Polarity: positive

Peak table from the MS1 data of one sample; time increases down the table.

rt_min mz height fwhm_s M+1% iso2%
17.74 650.852 1.6e1 5 - -
17.75 633.610 7.3e1 12 - -
17.75 603.552 7.3e1 8 - -
17.75 647.619 7.2e1 14 - -
17.75 565.549 6.6e1 4 - -
17.75 656.612 6.5e1 12 - -
17.75 702.685 5.7e1 3 - -
17.75 547.490 4.9e1 10 - -
17.75 605.898 4.4e1 4 - -
17.75 687.652 4.3e1 6 - -
17.75 498.501 4.3e1 9 - -
17.75 698.658 4.2e1 4 - -
17.75 521.480 3.8e1 8 - -
17.75 1346.697 1.6e1 3 - -
17.76 526.529 6.8e1 3 42 -
17.76 670.622 5.9e1 6 - -
17.76 684.635 5.3e1 9 - -
17.76 583.591 5.2e1 8 - -
17.76 520.492 5.1e1 6 - -
17.76 691.683 5.0e1 4 - -
17.76 558.495 4.5e1 5 - -
17.76 539.532 4.4e1 3 - -
17.76 701.663 3.7e1 3 - -
17.76 545.475 3.6e1 4 - -
17.76 129.991 3.4e1 6 - -
17.76 519.457 2.9e1 5 - -
17.76 750.793 1.6e1 3 - -
17.77 567.562 7.6e1 11 - -
17.77 600.545 5.6e1 8 - -
17.77 613.539 4.9e1 9 - -
17.77 496.485 4.8e1 5 - -
17.77 689.677 4.3e1 4 - -
17.77 482.463 3.7e1 5 - -
17.77 744.722 3.7e1 3 - -
17.77 421.332 3.3e1 5 - -
17.77 443.335 2.7e1 6 - -
17.77 605.571 7.7e1 8 - -
17.77 574.523 7.6e1 4 - -
17.77 651.649 7.6e1 10 - -
17.77 656.597 6.9e1 5 - -
17.77 597.610 5.2e1 4 - -
17.77 573.505 5.2e1 8 - -
17.77 492.447 3.3e1 7 - -
17.77 480.449 3.3e1 4 - -
17.77 449.370 2.1e1 2 - -
17.77 466.448 1.7e1 5 - -
17.78 692.696 6.9e1 8 - -
17.78 537.515 4.7e1 5 - -
17.78 511.499 4.4e1 6 - -
17.78 507.463 2.8e1 4 - -
17.78 513.514 2.1e1 4 - -
17.78 147.929 1.6e1 5 - -
17.79 522.494 6.5e1 4 - -
17.79 549.510 6.1e1 11 - -
17.79 479.428 1.4e1 6 - -
17.80 702.676 5.8e1 2 - -
17.80 486.827 4.7e1 5 - -
17.80 653.662 4.3e1 3 - -
17.82 535.726 3.7e1 4 - -
17.83 375.788 6.9e1 3 - -
17.83 178.992 4.1e1 6 - -
17.83 165.985 6.3e1 6 - -
17.83 263.869 3.5e1 3 - -
17.83 363.794 3.3e1 5 - -
17.85 158.003 3.0e1 6 - -
17.85 269.898 1.6e1 4 - -
17.86 110.522 4.3e1 6 - -
17.86 163.992 3.6e1 8 - -
17.87 259.879 6.3e1 4 - -
17.88 254.910 5.5e1 5 - -
17.88 126.964 3.5e1 6 - -
17.88 434.720 2.4e1 6 - -
17.88 387.802 2.3e1 3 - -
17.88 239.892 5.1e1 6 - -
17.89 174.955 7.3e1 2 - -
17.89 293.856 5.5e1 7 - -
17.89 132.931 1.3e1 2 - -
17.90 256.893 3.0e1 5 - -
17.91 169.980 6.7e1 10 - -
17.91 421.800 3.5e1 4 - -
17.91 321.882 1.5e1 5 - -
17.92 112.959 7.1e1 19 - -
17.92 408.788 6.5e1 4 - -
17.92 299.902 6.4e1 4 - -
17.92 136.460 2.1e1 18 - -
17.92 375.796 2.0e1 4 - -
17.93 114.970 7.0e1 8 - -
17.93 568.670 1.3e1 4 - -
17.94 127.454 2.7e1 7 - -
17.94 206.435 2.0e1 4 - -
17.94 152.999 1.8e1 7 - -
17.94 146.978 3.2e1 5 - -
17.94 131.974 2.6e1 6 - -
17.94 206.430 1.9e1 9 - -
17.94 185.924 1.8e1 3 - -
17.94 105.961 1.4e1 17 - -
17.95 144.985 4.7e1 5 - -
17.95 110.519 4.1e1 8 - -
17.95 236.949 3.9e1 9 - -
17.95 422.777 2.1e1 4 - -
17.95 148.967 1.9e1 5 - -
17.96 148.469 1.7e1 16 - -
17.97 133.972 2.8e1 11 - -
17.97 180.990 1.8e1 6 - -
17.98 386.831 6.8e1 7 - -
17.98 210.926 5.7e1 7 - -
17.98 455.779 3.1e1 3 - -
17.98 125.470 3.0e1 6 - -
17.98 309.839 2.7e1 3 - -
17.98 443.759 1.5e1 6 - -
17.99 336.855 3.5e1 5 - -
17.99 415.752 2.7e1 7 - -
17.99 155.989 2.7e1 4 - -
17.99 503.756 2.5e1 5 - -
17.99 225.901 1.7e1 4 - -
17.99 241.395 1.5e1 4 - -
17.99 127.965 1.5e1 4 - -
17.99 385.826 7.5e1 7 - -
17.99 185.961 6.5e1 6 - -
18.00 191.925 1.6e1 5 - -
18.01 142.964 7.3e1 12 - -
18.01 451.784 2.7e1 5 - -
18.01 100.508 2.5e1 12 - -
18.01 126.964 2.5e1 3 - -
18.01 134.473 1.8e1 6 - -
18.01 538.705 1.8e1 5 - -
18.01 574.652 1.7e1 4 - -
18.02 310.848 5.6e1 3 - -
18.03 153.952 2.4e1 4 - -
18.03 300.896 2.1e1 5 - -
18.03 103.956 1.9e1 8 - -
18.03 183.990 1.7e1 4 - -
18.03 322.357 1.5e1 8 - -
18.04 414.746 6.4e1 13 - -
18.04 241.888 3.8e1 6 - -
18.04 388.823 1.4e1 6 - -
18.05 410.773 4.4e1 10 - -
18.05 139.968 7.6e1 18 - -
18.05 338.845 5.6e1 5 - -
18.05 156.972 3.3e1 11 - -
18.05 301.847 2.7e1 3 - -
18.05 562.650 1.4e1 5 - -
18.06 293.844 7.0e1 14 - -
18.06 287.891 6.9e1 5 - -
18.06 350.867 2.0e1 4 - -
18.07 142.960 6.6e1 2 - -
18.07 275.892 3.0e1 3 - -
18.07 291.863 2.0e1 3 - -
18.09 114.967 7.5e1 17 - -
18.09 165.448 6.2e1 11 - -
18.09 318.797 2.2e1 5 - -
18.09 503.763 1.9e1 5 - -
18.10 186.954 7.3e1 6 - -
18.10 363.791 3.3e1 11 - -
18.10 142.963 7.7e1 5 - -
18.10 143.957 4.1e1 7 - -
18.11 144.933 2.2e1 8 - -
18.11 562.672 1.9e1 4 - -
18.11 160.970 1.3e1 6 - -
18.12 185.963 3.2e1 3 - -
18.12 126.967 2.2e1 11 - -
18.12 241.882 2.2e1 6 - -
18.12 125.967 1.7e1 9 - -
18.13 139.963 7.7e1 6 - -
18.13 453.772 1.4e1 5 - -
18.14 117.934 2.5e1 12 - -
18.14 412.755 1.5e1 4 - -
18.15 259.885 2.7e1 5 - -
18.16 263.864 3.2e1 5 - -
18.16 149.951 2.3e1 11 - -
18.17 308.859 1.3e1 5 - -
18.18 131.930 1.9e1 3 - -
18.18 155.989 1.5e1 5 - -
18.18 153.943 1.4e1 3 - -
18.19 111.969 5.2e1 7 - -
18.19 305.874 2.8e1 4 - -
18.19 195.920 1.9e1 4 - -
18.21 415.746 1.5e1 3 - -
18.22 131.973 1.9e1 3 - -
18.23 241.884 2.0e1 4 - -
18.24 186.958 6.8e1 12 - -
18.24 363.795 2.3e1 6 - -
18.24 276.899 2.1e1 5 - -
18.25 263.871 2.7e1 4 - -
18.25 275.890 2.5e1 4 - -
18.27 112.957 3.1e1 6 - -
18.27 117.933 2.7e1 3 - -
18.28 156.966 1.5e1 6 - -
18.29 142.963 5.2e1 16 - -
18.29 139.963 4.5e1 10 - -
18.32 143.959 3.7e1 5 - -
18.32 241.887 1.7e1 3 - -
18.32 408.781 1.4e1 6 - -
18.33 258.888 7.4e1 7 - -
18.33 145.933 4.0e1 4 - -
18.33 118.944 3.6e1 8 - -
18.33 234.946 2.3e1 5 - -
18.36 246.863 5.4e1 4 - -
18.38 182.982 4.2e1 10 - -
18.38 338.842 2.5e1 8 - -
